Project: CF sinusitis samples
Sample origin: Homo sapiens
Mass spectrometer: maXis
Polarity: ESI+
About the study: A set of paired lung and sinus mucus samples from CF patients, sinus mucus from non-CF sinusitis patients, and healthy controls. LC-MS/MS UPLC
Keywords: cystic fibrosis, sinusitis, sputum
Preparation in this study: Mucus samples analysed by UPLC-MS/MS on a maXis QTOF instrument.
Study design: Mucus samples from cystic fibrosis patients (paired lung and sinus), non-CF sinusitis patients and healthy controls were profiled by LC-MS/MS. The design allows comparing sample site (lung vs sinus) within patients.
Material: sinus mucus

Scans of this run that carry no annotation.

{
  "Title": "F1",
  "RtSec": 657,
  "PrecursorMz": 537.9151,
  "mass": [535.5164,535.3110,492.5428,482.5283,453.3008,420.8608,337.2369,302.9771,283.3076,282.2811,267.9656,266.2807,265.9657,264.2733,254.2755,253.2713,252.2698,239.2438,226.9570,221.0978,200.9501,197.9695,182.1241,158.9660,135.0079,130.9884,129.9875,128.9517],
  "abundance": [0.214,0.294,0.250,0.230,0.210,0.230,0.210,0.274,0.270,0.391,0.214,0.194,0.246,1.000,0.226,0.250,0.194,0.246,0.472,0.206,0.641,0.347,0.198,0.234,0.254,0.214,0.395,0.214]
}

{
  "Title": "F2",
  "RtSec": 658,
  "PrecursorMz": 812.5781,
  "mass": [809.6295,752.5439,648.5398,647.5500,634.8675,609.3052,608.8484,566.8904,498.8970,474.9818,474.9471,472.8928,469.9278,430.9184,404.9125,362.9283,336.9247,295.0825,294.9405,276.1688,270.9810,226.9550,221.9717,200.9509,184.0766,151.1292,150.1283,135.1097],
  "abundance": [0.144,0.141,0.176,0.135,0.146,0.133,0.149,0.141,0.133,0.146,0.306,0.146,0.168,0.141,0.171,0.206,0.339,0.146,0.149,0.168,0.187,0.290,0.138,0.301,0.152,0.187,1.000,0.163]
}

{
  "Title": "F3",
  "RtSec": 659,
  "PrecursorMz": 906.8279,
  "mass": [796.7809,788.8629,771.4751,768.5923,734.4195,634.8707,578.3613,566.8928,540.8906,540.1919,505.8736,499.9021,498.9044,472.9022,430.9199,371.1721,362.9273,284.1266,260.1460,227.9601,226.9528,218.9193,217.0974,216.9202,200.9569,172.9367,158.9645,135.0056],
  "abundance": [0.242,0.303,0.268,0.293,0.242,0.298,0.222,0.424,0.222,0.303,0.293,0.222,0.768,0.227,1.000,0.419,0.626,0.268,0.227,0.364,0.682,0.227,0.227,0.273,0.217,0.222,0.242,0.288]
}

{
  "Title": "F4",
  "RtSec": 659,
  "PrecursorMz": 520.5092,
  "mass": [518.3878,504.5763,490.2884,453.1991,381.2987,365.1590,365.1095,338.9165,336.1669,298.9135,296.3042,283.1143,282.2826,279.1235,269.1724,265.2707,264.2717,257.2618,255.0481,252.2709,249.2523,240.1990,237.2378,225.2542,177.0886,162.9412,153.0511,150.1303],
  "abundance": [0.099,0.078,0.101,0.085,0.097,0.087,0.078,0.085,0.087,0.089,0.095,0.107,0.206,0.103,0.124,0.369,1.000,0.091,0.101,0.118,0.085,0.093,0.089,0.103,0.097,0.113,0.091,0.111]
}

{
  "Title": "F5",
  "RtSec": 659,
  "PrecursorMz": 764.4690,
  "mass": [762.5186,714.8176,624.5149,588.4559,587.5197,562.5236,561.5117,560.5026,498.8925,495.4003,494.5755,455.2775,422.8924,420.9041,381.2987,357.1147,354.8843,270.9778,227.9325,227.1879,226.9519,226.0854,200.9562,184.0762,161.9164,159.9672,158.9653,90.9763],
  "abundance": [0.077,0.080,0.109,0.087,0.071,0.085,0.126,0.240,0.076,0.082,0.118,0.088,0.071,0.137,0.076,0.068,0.066,0.082,0.125,0.085,1.000,0.099,0.101,0.084,0.076,0.069,0.678,0.077]
}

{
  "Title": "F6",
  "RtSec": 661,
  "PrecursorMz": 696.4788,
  "mass": [565.2789,562.5134,561.5626,561.5052,560.7455,560.5027,560.4298,427.1636,421.9149,421.1712,385.1831,352.8961,347.1213,339.3380,312.2935,298.9273,286.9346,235.1274,226.9555,218.9163,217.1208,216.9322,200.9584,158.9670,151.1366,137.0552,129.9843,106.9547],
  "abundance": [0.044,0.167,0.055,0.517,0.045,1.000,0.036,0.037,0.055,0.045,0.039,0.035,0.038,0.037,0.037,0.049,0.035,0.060,0.042,0.041,0.060,0.049,0.036,0.051,0.048,0.040,0.048,0.040]
}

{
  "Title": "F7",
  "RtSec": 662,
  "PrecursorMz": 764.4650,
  "mass": [694.8355,625.8484,586.5505,586.5168,580.5363,580.2773,561.5120,560.5060,540.9045,496.5772,495.5751,494.5660,489.8831,430.9273,429.0867,399.2415,362.9224,354.8899,353.9138,351.1300,279.1601,226.9524,223.0939,160.9732,158.9641,150.1278,104.1128,90.9782],
  "abundance": [0.068,0.068,0.072,0.143,0.078,0.122,0.203,0.181,0.090,0.087,0.100,0.200,0.071,0.080,0.084,0.072,0.136,0.133,0.130,0.075,0.085,1.000,0.071,0.067,0.564,0.096,0.077,0.084]
}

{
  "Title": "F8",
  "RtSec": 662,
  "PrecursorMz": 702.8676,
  "mass": [700.5444,640.8287,600.5385,586.5071,563.5195,532.2560,531.2556,494.5688,472.2229,461.2976,447.9229,430.9149,372.1594,368.8840,364.9840,362.9267,352.9298,329.1974,322.1652,294.9410,282.2845,250.1234,226.9530,225.9836,164.1399,162.0532,159.9723,158.9636],
  "abundance": [0.074,0.065,0.067,0.064,0.063,0.062,0.070,0.058,0.073,0.076,0.060,0.106,0.060,0.060,0.067,0.348,0.072,0.062,0.074,0.081,0.084,0.062,1.000,0.055,0.068,0.079,0.065,0.277]
}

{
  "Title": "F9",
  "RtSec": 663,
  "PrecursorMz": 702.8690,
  "mass": [701.2188,641.5695,612.8670,506.9529,478.8979,453.2457,430.9180,425.2613,404.9082,366.9219,364.9460,363.9316,362.9258,360.2242,350.2504,313.3037,294.9375,292.2348,270.9843,253.1415,228.9586,227.9534,227.0590,227.0200,226.9536,200.9499,158.9669,150.1278],
  "abundance": [0.076,0.071,0.096,0.074,0.070,0.061,0.214,0.061,0.086,0.074,0.061,0.077,0.428,0.074,0.065,0.099,0.206,0.074,0.071,0.076,0.085,0.076,0.082,0.073,1.000,0.082,0.215,0.061]
}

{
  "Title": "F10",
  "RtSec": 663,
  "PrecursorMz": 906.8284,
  "mass": [888.7365,768.6640,658.7772,647.5468,587.4956,567.8909,566.9133,566.8887,563.2697,560.5034,540.8859,519.3188,498.8998,430.9139,369.1898,367.3109,362.9247,355.1541,336.9300,294.9321,284.9154,274.9299,227.9415,226.9504,216.9195,214.9679,181.0514,129.9911],
  "abundance": [0.221,0.204,0.238,0.311,0.247,0.281,0.315,0.268,0.213,0.336,0.200,0.196,0.834,1.000,0.234,0.230,0.936,0.196,0.238,0.226,0.264,0.208,0.221,0.873,0.192,0.213,0.208,0.238]
}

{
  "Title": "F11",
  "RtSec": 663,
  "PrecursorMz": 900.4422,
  "mass": [702.8660,648.6158,627.9114,624.8431,586.5105,566.8888,562.4953,560.5089,557.8791,543.5089,498.8881,494.5921,489.8875,477.4356,431.0719,420.8813,363.9544,362.9286,295.8556,294.9286,265.9655,227.9625,226.9533,207.0384,205.1442,197.9734,158.9663,123.0455],
  "abundance": [0.118,0.101,0.111,0.103,0.113,0.107,0.109,0.134,0.137,0.122,0.137,0.147,0.132,0.109,0.107,0.105,0.120,0.227,0.174,0.113,0.118,0.126,1.000,0.120,0.120,0.105,0.229,0.122]
}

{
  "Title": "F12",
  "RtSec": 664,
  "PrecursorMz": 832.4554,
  "mass": [811.7545,769.7348,764.4158,713.7592,633.0134,600.8799,561.5104,560.5071,542.5906,495.5863,494.5831,490.9320,490.8703,431.9194,420.8855,379.9164,354.8963,352.8999,341.2838,294.9430,285.9208,271.9812,238.1798,227.9565,226.9534,198.9827,158.9638,129.9889],
  "abundance": [0.121,0.100,0.108,0.158,0.126,0.111,0.213,0.295,0.106,0.130,0.117,0.098,0.104,0.115,0.243,0.128,0.126,0.167,0.119,0.332,0.102,0.098,0.098,0.108,1.000,0.098,0.180,0.135]
}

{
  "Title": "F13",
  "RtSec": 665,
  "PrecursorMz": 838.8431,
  "mass": [703.0276,628.8393,619.5348,582.9123,567.8796,566.8844,498.8899,494.5678,431.9416,431.9127,430.9165,420.8976,410.8609,401.9342,366.8941,364.9232,362.9305,308.3214,301.1301,297.9543,294.9394,265.9630,239.0929,226.9532,216.9263,200.9556,173.0754,158.9635],
  "abundance": [0.086,0.083,0.106,0.090,0.090,0.085,0.212,0.098,0.090,0.083,1.000,0.096,0.086,0.090,0.083,0.083,0.544,0.091,0.090,0.093,0.106,0.098,0.099,0.662,0.106,0.098,0.086,0.099]
}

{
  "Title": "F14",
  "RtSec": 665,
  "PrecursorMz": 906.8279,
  "mass": [890.5469,768.5592,760.2506,634.8726,620.5820,596.8328,569.5502,566.8885,502.8700,498.9014,474.9428,430.9161,430.8612,421.1303,407.2463,366.2932,362.9252,310.2114,294.9429,253.1035,243.9363,227.9565,226.9527,226.1781,216.9231,197.9734,158.9668,135.0148],
  "abundance": [0.105,0.109,0.099,0.097,0.103,0.097,0.101,0.321,0.125,0.379,0.121,1.000,0.140,0.117,0.134,0.101,0.335,0.117,0.189,0.095,0.115,0.107,0.529,0.095,0.156,0.093,0.218,0.093]
}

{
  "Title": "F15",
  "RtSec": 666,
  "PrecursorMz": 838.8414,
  "mass": [836.6951,674.7643,653.8774,652.5956,644.8022,624.8232,620.5256,562.5142,499.9017,498.9041,494.5742,494.5437,460.9172,431.9248,430.9186,401.2283,363.9299,362.9288,294.9429,288.0617,270.9778,264.9314,232.8959,226.9518,215.1167,184.0685,125.1383,107.9656],
  "abundance": [0.101,0.130,0.085,0.091,0.105,0.085,0.083,0.145,0.109,0.244,0.151,0.097,0.105,0.112,1.000,0.083,0.085,0.529,0.364,0.107,0.101,0.122,0.118,0.767,0.081,0.109,0.095,0.126]
}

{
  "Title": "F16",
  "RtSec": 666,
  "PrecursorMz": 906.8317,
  "mass": [717.8858,659.9832,647.5527,601.5388,566.8969,550.9204,519.5773,511.9165,499.9066,498.9006,494.5842,431.9105,430.9188,380.9335,364.9422,362.9303,342.8813,310.9444,309.1327,294.9375,280.9652,270.9876,265.9593,242.9303,226.9529,216.9243,140.0702,134.9964],
  "abundance": [0.156,0.139,0.150,0.176,0.203,0.153,0.148,0.142,0.145,0.348,0.312,0.170,1.000,0.156,0.226,0.538,0.150,0.145,0.170,0.237,0.134,0.142,0.209,0.142,0.513,0.292,0.159,0.170]
}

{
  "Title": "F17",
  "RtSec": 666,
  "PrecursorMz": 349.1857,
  "mass": [349.1861,347.2585,334.1375,317.9141,303.2578,283.1579,280.9085,240.0479,233.0629,213.1160,213.0144,198.0882,150.1254],
  "abundance": [1.000,0.272,0.151,0.023,0.109,0.091,0.151,0.117,0.223,0.200,0.091,0.162,0.053]
}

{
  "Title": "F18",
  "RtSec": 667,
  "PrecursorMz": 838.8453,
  "mass": [647.5873,634.8825,624.8332,566.8932,554.3685,508.9579,498.9041,497.5865,494.5811,494.5501,481.9164,434.0397,431.9114,430.9173,428.1349,362.9289,336.3275,324.9467,294.9439,228.9522,226.9960,226.9524,226.8161,210.9975,185.0445,184.0685,158.9620,135.0056],
  "abundance": [0.128,0.118,0.128,0.207,0.125,0.125,0.343,0.128,0.146,0.120,0.120,0.120,0.118,0.979,0.156,0.437,0.146,0.123,0.148,0.123,0.194,1.000,0.115,0.141,0.151,0.130,0.128,0.148]
}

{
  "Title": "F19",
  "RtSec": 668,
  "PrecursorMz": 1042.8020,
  "mass": [966.7037,926.8044,856.2587,838.7896,838.5081,770.8613,767.1694,758.8629,746.8984,704.8440,702.8638,634.8797,620.5451,619.5245,566.8931,498.9059,474.9514,447.9018,430.9208,415.2616,414.2605,368.9987,336.9227,294.9457,265.9593,242.9367,226.9572,158.9684],
  "abundance": [0.360,0.396,0.446,0.396,0.367,0.540,0.353,0.425,0.417,0.360,1.000,0.633,0.345,0.460,0.640,0.619,0.353,0.396,0.727,0.367,0.388,0.403,0.353,0.439,0.374,0.525,0.842,0.410]
}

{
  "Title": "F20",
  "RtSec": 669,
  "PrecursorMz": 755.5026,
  "mass": [752.4183,711.3670,647.5563,620.5344,619.6058,619.5295,612.1725,605.8957,579.0986,574.7867,542.8920,530.8382,524.8165,502.8789,478.0229,434.8892,423.9490,362.9283,333.9593,311.9313,270.9763,268.9634,226.9529,222.9750,181.0755,158.9636,158.0275,157.0807],
  "abundance": [0.150,0.216,0.213,0.406,0.166,1.000,0.166,0.150,0.156,0.172,0.156,0.150,0.147,0.162,0.156,0.175,0.184,0.303,0.191,0.200,0.156,0.191,0.312,0.153,0.162,0.387,0.147,0.166]
}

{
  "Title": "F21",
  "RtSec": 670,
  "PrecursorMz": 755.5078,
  "mass": [753.7072,711.3995,650.8682,649.5640,648.5645,647.5607,622.5407,621.5302,620.5320,619.5288,619.0956,503.5665,488.8837,431.9359,430.9411,421.1753,371.0928,366.9011,352.9148,349.1711,262.9526,233.0781,226.9534,158.9618,150.1278,146.9866,134.0223,129.9856],
  "abundance": [0.114,0.154,0.157,0.134,0.129,0.119,0.132,0.329,0.688,1.000,0.137,0.119,0.144,0.175,0.137,0.127,0.147,0.124,0.149,0.104,0.106,0.154,0.547,0.180,0.289,0.139,0.142,0.165]
}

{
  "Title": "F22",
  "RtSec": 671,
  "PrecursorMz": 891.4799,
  "mass": [770.6848,741.4423,712.7227,681.3510,666.8367,647.5740,621.8718,619.5552,608.9466,608.3230,505.8646,499.9066,495.5631,494.5699,486.9231,485.9223,482.2092,480.1137,445.3992,443.8926,434.8984,421.9230,336.9300,252.8819,227.9614,226.9531,158.9653,129.9913],
  "abundance": [0.094,0.083,0.100,0.085,0.096,0.096,0.107,0.102,0.107,0.102,0.081,0.086,0.107,0.207,0.085,0.088,0.086,0.085,0.117,0.096,0.096,0.094,0.081,0.103,0.194,1.000,0.148,0.107]
}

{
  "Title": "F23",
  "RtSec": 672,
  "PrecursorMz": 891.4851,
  "mass": [888.6652,856.8295,773.0734,731.8168,702.8640,638.8552,585.5050,582.8834,532.8622,494.5824,491.9512,446.9041,430.9178,406.9411,405.2968,362.9300,354.8917,311.9384,294.9400,293.1336,276.9300,265.9633,264.1351,228.9550,227.9570,226.9529,158.9662,135.0033],
  "abundance": [0.100,0.079,0.077,0.091,0.089,0.091,0.089,0.079,0.087,0.115,0.087,0.087,0.091,0.094,0.089,0.100,0.091,0.076,0.224,0.082,0.102,0.117,0.110,0.099,0.086,1.000,0.186,0.091]
}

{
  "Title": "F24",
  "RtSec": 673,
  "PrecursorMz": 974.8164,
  "mass": [953.7181,660.8373,652.6210,648.5856,634.8794,634.8223,630.6122,629.6072,628.5976,620.5353,619.5314,613.6241,566.8860,546.4590,498.9041,430.9185,379.9164,362.9253,352.9036,313.2403,311.1515,310.2675,310.1688,283.2846,264.2824,243.9352,242.9644,226.9532],
  "abundance": [0.342,0.317,0.317,0.311,0.354,0.408,0.354,0.799,0.890,0.500,0.335,0.396,0.939,0.360,0.988,0.915,0.402,0.469,0.659,0.317,0.317,0.305,0.390,0.366,0.372,0.342,0.354,1.000]
}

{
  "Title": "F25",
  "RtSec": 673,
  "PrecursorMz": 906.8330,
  "mass": [828.7974,790.8429,768.6033,706.7368,647.5554,634.8683,620.5374,619.5210,569.0231,567.8985,566.8849,540.8720,500.9038,498.9195,494.5711,432.9209,431.9166,430.9167,406.9652,362.9283,305.9532,294.9391,249.1738,245.2280,242.9219,226.9494,225.1168,158.9604],
  "abundance": [0.099,0.101,0.115,0.101,0.119,0.113,0.169,0.097,0.103,0.148,0.298,0.113,0.175,0.138,0.130,0.109,0.105,1.000,0.105,0.525,0.117,0.109,0.125,0.121,0.099,0.360,0.099,0.189]
}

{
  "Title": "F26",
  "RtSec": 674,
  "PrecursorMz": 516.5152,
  "mass": [516.5100,514.3915,457.3266,456.1740,430.3698,418.0280,417.3447,357.1635,332.8908,304.1283,277.1818,243.9394,242.9334,227.0560,226.9540,226.7951,226.7562,200.9556,197.0783,176.0572,175.0367,174.9420,160.9656,158.9648,123.0433,120.9900,107.9676,90.9763],
  "abundance": [0.613,0.215,0.233,0.276,0.258,0.178,0.362,0.344,0.258,0.080,0.221,0.313,0.276,0.135,0.454,0.215,0.178,0.380,0.356,0.417,0.282,0.319,0.356,1.000,0.221,0.196,0.301,0.350]
}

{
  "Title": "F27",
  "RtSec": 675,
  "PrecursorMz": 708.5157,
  "mass": [706.5179,705.5258,667.2222,665.4622,664.4628,663.4593,641.5190,639.5034,634.8724,609.3932,608.3972,607.4720,607.3914,569.4694,552.3428,551.3320,524.0872,495.2613,473.9761,439.2088,410.8205,384.1487,383.1429,362.9162,327.2288,226.9457,200.9556,158.9746],
  "abundance": [0.104,0.095,0.079,0.083,0.301,0.989,0.092,0.099,0.090,0.113,0.229,0.079,1.000,0.083,0.211,0.326,0.097,0.150,0.102,0.097,0.083,0.085,0.114,0.100,0.111,0.153,0.104,0.079]
}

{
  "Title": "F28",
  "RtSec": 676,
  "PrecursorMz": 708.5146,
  "mass": [665.4960,665.4549,664.4655,663.8234,663.5516,663.4526,626.7051,609.4037,608.4012,607.3983,553.3359,552.3429,551.3339,548.8063,496.2792,495.2684,437.1966,415.2454,320.9553,279.1634,243.9457,239.9677,228.9552,227.9595,226.9508,200.9523,161.0237,158.9670],
  "abundance": [0.162,0.118,0.276,0.096,0.089,0.759,0.085,0.160,0.290,1.000,0.140,0.126,0.399,0.087,0.084,0.205,0.085,0.087,0.107,0.101,0.090,0.087,0.090,0.092,0.130,0.082,0.104,0.172]
}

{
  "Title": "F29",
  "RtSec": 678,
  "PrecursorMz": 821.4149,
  "mass": [760.8049,686.4354,685.4323,685.1642,604.8233,572.7892,495.5775,479.8783,443.9219,430.9232,420.8771,417.9060,362.9307,352.8924,313.2684,243.9456,242.2855,230.9289,226.9536,200.9567,177.0701,162.1318,161.1062,158.9681,158.1486,158.0950,152.1365,150.1303],
  "abundance": [0.160,0.545,1.000,0.208,0.183,0.173,0.144,0.192,0.144,0.167,0.163,0.147,0.154,0.186,0.170,0.189,0.228,0.163,0.805,0.170,0.157,0.189,0.304,0.343,0.256,0.202,0.144,0.170]
}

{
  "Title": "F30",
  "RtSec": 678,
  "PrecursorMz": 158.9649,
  "mass": [149.0762,146.0835,145.0756,131.0607,119.0713,115.0555,104.0519],
  "abundance": [0.418,0.709,1.000,0.329,0.297,0.323,0.342]
}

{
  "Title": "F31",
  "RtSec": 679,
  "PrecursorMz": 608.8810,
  "mass": [606.6454,606.5543,606.4372,606.3857,580.8047,576.4006,555.5781,544.1215,408.9067,392.0172,371.1695,336.9268,310.9374,301.2130,299.0615,283.3086,270.9797,266.9989,266.9663,252.9673,230.9349,226.9524,201.9583,200.9533,179.0672,135.0020,132.9921,97.1012],
  "abundance": [0.096,0.108,0.108,0.108,0.134,0.083,0.098,0.094,0.102,0.083,0.112,0.136,0.122,0.102,0.090,0.102,0.128,0.100,0.114,0.139,0.083,0.348,0.086,1.000,0.081,0.165,0.149,0.120]
}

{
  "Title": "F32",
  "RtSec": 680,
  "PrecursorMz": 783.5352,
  "mass": [723.5010,663.4672,648.6107,648.5710,647.5653,625.8484,606.5719,585.3991,472.9151,404.9282,401.9501,393.3147,378.9473,378.9030,362.9255,336.9213,315.0004,310.9093,309.9801,226.9537,219.0960,174.9367,158.9637,150.1303,139.9101,123.0902,122.0963,106.9505],
  "abundance": [0.160,0.128,0.115,0.446,1.000,0.122,0.117,0.145,0.115,0.166,0.113,0.147,0.117,0.273,0.130,0.190,0.111,0.134,0.156,0.281,0.117,0.119,0.320,0.128,0.143,0.128,0.299,0.117]
}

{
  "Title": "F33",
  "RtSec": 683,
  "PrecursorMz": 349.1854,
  "mass": [349.1829,347.2585,277.1254,219.0518,215.0641,127.1500],
  "abundance": [1.000,0.240,0.260,0.230,0.286,0.367]
}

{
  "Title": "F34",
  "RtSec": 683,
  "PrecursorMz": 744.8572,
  "mass": [685.4403,658.0367,562.5142,538.9344,524.9623,472.9089,470.9825,470.9091,434.8984,407.1459,406.9549,404.9207,381.2987,369.0254,364.2658,339.9945,337.9390,336.9285,265.9618,226.9566,219.7888,205.0871,203.1565,202.9892,200.9512,158.9625,151.1293,83.1038],
  "abundance": [0.231,0.266,0.253,0.236,0.227,0.314,0.214,0.245,0.240,0.205,0.214,0.380,0.214,0.231,0.231,0.297,0.240,0.860,1.000,0.834,0.284,0.249,0.223,0.197,0.808,0.467,0.227,0.271]
}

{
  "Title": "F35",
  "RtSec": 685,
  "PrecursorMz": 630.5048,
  "mass": [627.5500,624.8431,566.5050,564.5328,564.3470,563.5234,562.5142,561.5281,559.1584,551.2241,532.8806,492.8338,360.1902,327.0920,298.9204,294.9445,286.0554,284.0226,271.1154,243.9426,230.9349,226.9508,218.9193,200.9584,159.9673,158.9659,140.9596,132.9875],
  "abundance": [0.115,0.115,0.092,0.162,0.092,0.318,1.000,0.094,0.094,0.103,0.103,0.111,0.115,0.107,0.101,0.117,0.105,0.121,0.096,0.115,0.111,0.351,0.103,0.119,0.092,0.240,0.109,0.101]
}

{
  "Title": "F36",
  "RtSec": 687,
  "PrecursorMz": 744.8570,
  "mass": [706.7474,612.8670,603.5319,551.8317,476.8661,434.8859,413.2646,407.1579,405.9374,405.8819,404.9184,401.9302,336.9301,308.2375,294.9423,268.9732,267.1257,265.9585,260.1588,227.9535,226.9539,201.9583,200.9512,199.0332,184.0731,174.9499,158.9631,150.1278],
  "abundance": [0.214,0.175,0.189,0.179,0.189,0.196,0.196,0.179,0.239,0.211,0.232,0.236,0.382,0.168,0.182,0.175,0.211,0.382,0.189,0.229,0.329,0.182,1.000,0.218,0.221,0.204,0.196,0.171]
}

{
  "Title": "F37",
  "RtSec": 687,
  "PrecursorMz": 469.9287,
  "mass": [468.3257,413.2768,387.6712,387.2794,371.1887,330.8967,321.1657,310.1343,286.2372,267.0607,265.9722,262.8945,232.0583,226.9570,221.9746,221.1274,217.1267,200.9508,197.9767,170.9585,162.9386,158.9630,135.0010,132.9852,130.1137,130.0705,129.9881],
  "abundance": [0.167,0.164,0.095,0.087,0.113,0.116,0.196,0.193,0.156,0.146,0.135,0.095,0.131,0.171,0.120,0.167,0.236,0.287,0.305,0.120,0.167,0.193,0.146,0.189,0.113,0.047,1.000]
}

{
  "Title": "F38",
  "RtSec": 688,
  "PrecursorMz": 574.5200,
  "mass": [574.5152,572.8035,570.8571,557.8556,555.4843,538.9113,532.3340,523.3266,520.8392,515.4302,506.8678,505.8154,431.3116,430.2211,427.2336,412.3791,398.8757,379.1953,369.9091,368.1772,305.2156,298.9101,295.1851,273.0653,263.1786,244.9881,226.9494,129.9979],
  "abundance": [1.000,0.107,0.153,0.114,0.156,0.134,0.153,0.121,0.114,0.114,0.166,0.140,0.179,0.124,0.121,0.134,0.140,0.111,0.107,0.153,0.173,0.205,0.124,0.156,0.127,0.212,0.215,0.173]
}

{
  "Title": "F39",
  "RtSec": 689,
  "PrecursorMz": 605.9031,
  "mass": [603.4115,542.1317,481.2002,437.3505,433.2481,409.9134,385.1948,376.9199,371.8907,357.1410,345.0073,336.9331,333.9993,302.1013,289.1402,268.9536,265.9614,263.1398,242.9210,226.9504,216.9361,211.0929,200.9506,197.9771,158.9665,129.9883,113.0999,82.0765],
  "abundance": [0.244,0.188,0.236,0.244,0.180,0.208,0.252,0.212,0.196,0.236,0.176,0.752,0.252,0.268,0.212,0.208,0.692,0.260,0.192,0.872,0.248,0.212,1.000,0.196,0.856,0.176,0.184,0.228]
}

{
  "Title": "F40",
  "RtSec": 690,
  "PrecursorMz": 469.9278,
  "mass": [468.3041,467.3012,467.2582,403.8716,390.0888,375.9276,348.8848,329.2516,302.0460,301.1370,300.0398,265.9560,263.1237,240.9645,237.1091,226.9450,221.1096,200.9516,197.9762,191.0979,171.0105,158.9657,138.0238,129.9877,116.0546],
  "abundance": [0.159,0.197,0.124,0.142,0.185,0.077,0.193,0.163,0.245,0.120,0.215,0.185,0.180,0.107,0.185,0.094,0.227,0.275,0.249,0.215,0.185,0.373,0.172,1.000,0.185]
}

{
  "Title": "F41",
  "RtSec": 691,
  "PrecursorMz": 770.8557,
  "mass": [768.5726,713.6422,709.5192,647.5465,629.6131,586.5264,565.3025,562.5377,466.2392,447.0934,434.7324,432.8712,430.9171,389.1263,364.9431,362.9275,301.2130,294.9395,270.9745,266.9793,265.9607,242.9210,228.9543,226.9543,158.9653,109.0831,108.0793,90.9763],
  "abundance": [0.101,0.062,0.076,0.067,0.075,0.061,0.060,0.058,0.058,0.065,0.062,0.073,0.530,0.070,0.062,0.741,0.060,0.257,0.058,0.080,0.061,0.057,0.062,1.000,0.237,0.087,0.080,0.076]
}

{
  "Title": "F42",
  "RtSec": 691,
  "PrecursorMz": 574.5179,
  "mass": [574.5189,571.4278,567.1352,557.3903,557.3198,556.8219,420.8771,395.8804,375.3258,371.1734,367.9061,357.0695,343.9361,338.9165,316.9355,310.1413,304.9758,300.9643,265.9578,264.1933,246.9076,243.9456,241.0078,226.9528,200.9556,179.0645,158.9595,129.9911],
  "abundance": [1.000,0.125,0.144,0.182,0.213,0.116,0.188,0.154,0.204,0.154,0.125,0.119,0.129,0.119,0.157,0.151,0.129,0.176,0.198,0.176,0.204,0.210,0.138,0.254,0.138,0.166,0.138,0.163]
}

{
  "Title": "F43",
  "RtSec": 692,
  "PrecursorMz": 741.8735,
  "mass": [739.8065,731.8168,585.3124,572.8416,560.5145,537.5862,515.2224,471.1164,430.9121,423.1380,404.9142,401.9426,381.2981,369.1937,362.9286,336.9302,333.9605,301.2303,270.9768,265.9652,242.9178,228.9571,226.9526,211.1247,200.9540,199.0332,158.9615,135.0061],
  "abundance": [0.270,0.150,0.205,0.156,0.192,0.189,0.234,0.179,0.179,0.147,0.143,0.225,0.205,0.143,0.349,1.000,0.182,0.182,0.192,0.729,0.189,0.166,0.632,0.143,0.456,0.137,0.329,0.202]
}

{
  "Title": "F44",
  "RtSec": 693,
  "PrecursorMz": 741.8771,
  "mass": [702.9167,652.9006,629.8478,604.2850,541.2933,540.8720,472.8991,469.9273,466.8883,434.8818,404.9131,402.9163,401.9344,381.3038,362.9336,336.9298,265.9633,263.1237,244.9289,242.9334,231.0952,226.9558,220.0160,200.9505,197.2348,158.9660,132.9645,129.9866],
  "abundance": [0.220,0.224,0.193,0.256,0.220,0.224,0.413,0.193,0.211,0.197,0.390,0.265,0.202,0.301,0.211,0.659,1.000,0.242,0.206,0.197,0.211,0.354,0.193,0.453,0.202,0.247,0.238,0.292]
}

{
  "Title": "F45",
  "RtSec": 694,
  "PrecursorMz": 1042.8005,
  "mass": [1040.8545,918.7275,906.6545,863.8636,838.8654,833.3007,804.6425,771.0107,770.8652,702.8643,687.8653,647.5442,634.8765,567.9044,566.8934,498.8998,494.5944,438.2125,430.9178,416.1584,414.2969,373.0314,362.9268,295.9514,295.0688,226.9757,226.9539,158.9657],
  "abundance": [0.281,0.270,0.298,0.259,0.309,0.247,0.303,0.343,0.382,0.573,0.264,0.270,0.303,0.292,0.663,0.388,0.247,0.320,0.449,0.382,0.298,0.247,0.421,0.253,0.303,0.478,1.000,0.270]
}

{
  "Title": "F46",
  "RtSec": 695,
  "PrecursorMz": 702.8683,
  "mass": [700.6444,639.4791,553.3006,530.8611,499.9288,498.9103,474.1277,435.1848,430.9156,420.8812,389.1783,377.1595,365.9656,364.9444,362.9297,336.9263,304.9827,294.9383,276.9466,266.9956,228.9552,227.9547,226.9538,214.9591,200.9544,184.0792,158.9635,150.1303],
  "abundance": [0.034,0.037,0.037,0.035,0.037,0.036,0.035,0.036,0.066,0.038,0.043,0.044,0.035,0.036,0.293,0.038,0.041,0.145,0.043,0.050,0.033,0.151,1.000,0.043,0.074,0.035,0.120,0.043]
}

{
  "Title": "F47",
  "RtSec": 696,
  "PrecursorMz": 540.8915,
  "mass": [539.3060,538.6018,523.5497,522.5438,505.4976,475.2421,425.8894,414.1997,357.0244,350.8951,329.1721,303.3202,285.1170,276.9333,270.9774,270.3196,256.2605,254.2827,229.0425,227.9565,226.9502,202.9580,200.9551,197.9789,158.9679,154.1660,135.0040,132.9898],
  "abundance": [0.195,0.143,0.213,0.221,0.221,0.154,0.151,0.210,0.151,0.206,0.147,0.169,0.162,0.151,0.268,0.180,0.243,0.180,0.154,0.188,0.154,0.202,1.000,0.195,0.305,0.177,0.412,0.221]
}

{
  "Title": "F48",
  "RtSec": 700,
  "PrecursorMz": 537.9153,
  "mass": [535.3367,535.0604,513.2592,497.2846,492.5491,436.4728,376.9238,375.9353,337.9426,312.8635,282.3112,267.9981,265.9663,254.2890,252.1355,251.1631,247.9124,237.1122,232.9171,230.9253,226.9579,221.1126,200.9950,200.9532,197.9761,180.9550,158.9680,129.9913],
  "abundance": [0.160,0.125,0.170,0.163,0.167,0.132,0.174,0.125,0.149,0.153,0.156,0.135,0.524,0.198,0.139,0.174,0.139,0.240,0.135,0.184,0.427,0.205,0.188,1.000,0.194,0.215,0.191,0.330]
}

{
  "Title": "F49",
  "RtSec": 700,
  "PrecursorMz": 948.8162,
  "mass": [946.4346,912.8734,787.7565,783.8846,760.2889,749.0429,651.8535,623.6149,608.8626,605.9083,556.9299,544.8644,540.8979,498.9216,469.9353,438.9419,430.9147,429.2846,422.8757,404.9362,338.9275,265.9722,249.1235,226.9523,216.9390,216.9185,158.9650,134.9963],
  "abundance": [0.291,0.291,0.279,0.352,0.330,0.307,0.330,0.274,0.425,0.486,0.296,0.385,0.274,0.430,0.346,0.307,0.447,0.296,0.291,0.380,0.313,0.296,0.274,1.000,0.274,0.285,0.598,0.291]
}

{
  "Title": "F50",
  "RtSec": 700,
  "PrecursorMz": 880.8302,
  "mass": [878.6955,709.7186,675.7417,651.8738,610.9027,608.8680,557.2681,541.2331,540.8917,537.9247,491.8937,473.8937,472.9040,470.9350,469.9369,406.9565,404.9521,404.9102,401.9353,362.9249,336.9327,333.9665,294.9330,265.9623,245.0784,226.9520,217.1024,184.0684],
  "abundance": [0.243,0.238,0.224,0.252,0.220,0.234,0.220,0.243,0.402,0.206,0.262,0.206,0.743,0.210,0.299,0.234,0.248,0.323,0.318,0.262,0.514,0.215,0.397,0.378,0.266,1.000,0.509,0.224]
}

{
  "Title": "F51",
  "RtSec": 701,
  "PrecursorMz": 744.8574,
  "mass": [655.9503,608.8773,540.8888,474.9406,473.9172,472.9067,469.9340,430.9237,406.9545,405.9364,404.9883,404.9188,403.9456,403.2759,377.1904,362.9354,362.9100,355.1804,338.0012,336.9333,270.9810,266.9631,265.9755,227.9535,226.9513,200.9538,197.9733,158.9620],
  "abundance": [0.177,0.213,0.339,0.190,0.187,0.526,0.223,0.171,0.165,0.235,0.235,0.384,0.242,0.165,0.165,0.277,0.203,0.165,0.190,1.000,0.310,0.171,0.190,0.194,0.584,0.281,0.168,0.478]
}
